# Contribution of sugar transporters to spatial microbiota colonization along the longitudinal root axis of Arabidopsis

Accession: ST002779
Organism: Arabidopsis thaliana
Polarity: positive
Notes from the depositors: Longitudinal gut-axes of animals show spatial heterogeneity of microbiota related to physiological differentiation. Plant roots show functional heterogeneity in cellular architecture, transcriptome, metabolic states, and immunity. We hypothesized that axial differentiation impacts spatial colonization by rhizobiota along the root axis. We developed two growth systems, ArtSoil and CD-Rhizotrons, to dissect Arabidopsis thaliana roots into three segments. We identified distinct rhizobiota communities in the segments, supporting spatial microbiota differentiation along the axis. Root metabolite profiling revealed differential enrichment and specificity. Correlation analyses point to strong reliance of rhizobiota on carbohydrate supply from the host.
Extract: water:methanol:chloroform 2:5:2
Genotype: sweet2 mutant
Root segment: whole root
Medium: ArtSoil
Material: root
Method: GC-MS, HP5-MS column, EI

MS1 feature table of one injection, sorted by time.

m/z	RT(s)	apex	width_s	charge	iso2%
135.0	676	1.7e3	3	-	-
121.5	676	8.1e3	2	-	-
140.0	676	6.5e3	2	-	-
72.1	676	5.8e3	3	-	-
107.5	676	1.9e3	1	-	-
154.0	676	3.7e3	2	-	-
228.0	676	2.5e3	2	-	-
273.1	676	2.3e3	2	1	15
112.0	676	2.7e3	2	-	-
67.0	676	2.4e3	3	-	-
93.9	676	1.8e3	2	-	-
150.0	676	1.6e3	5	-	-
61.0	677	4.7e3	2	-	-
113.0	677	2.0e3	3	-	-
170.0	677	1.7e3	3	-	-
146.1	677	4.8e3	2	-	-
237.1	677	4.4e3	2	-	-
96.1	677	3.8e3	2	-	-
283.1	677	3.3e3	2	1	17
159.0	677	2.8e3	3	-	-
171.0	677	2.3e3	2	-	-
222.0	677	2.0e3	2	-	-
82.0	677	2.0e3	2	-	-
238.0	677	1.7e3	2	-	-
186.0	677	7.1e3	2	1	-
276.1	677	5.9e3	2	1	10
173.0	677	2.1e3	2	-	-
248.0	677	1.9e3	2	-	-
201.0	677	1.8e3	2	-	-
198.0	677	1.7e3	2	-	-
297.1	677	2.5e3	2	1	-
224.0	677	1.7e3	2	-	-
100.0	680	1.4e4	2	-	-
133.0	680	1.1e4	2	-	-
142.0	680	1.1e4	2	-	-
130.0	680	1.1e4	2	-	-
146.1	680	6.0e3	3	-	-
144.8	680	4.3e3	2	-	-
140.1	680	3.3e3	2	-	-
116.0	680	3.1e3	2	-	-
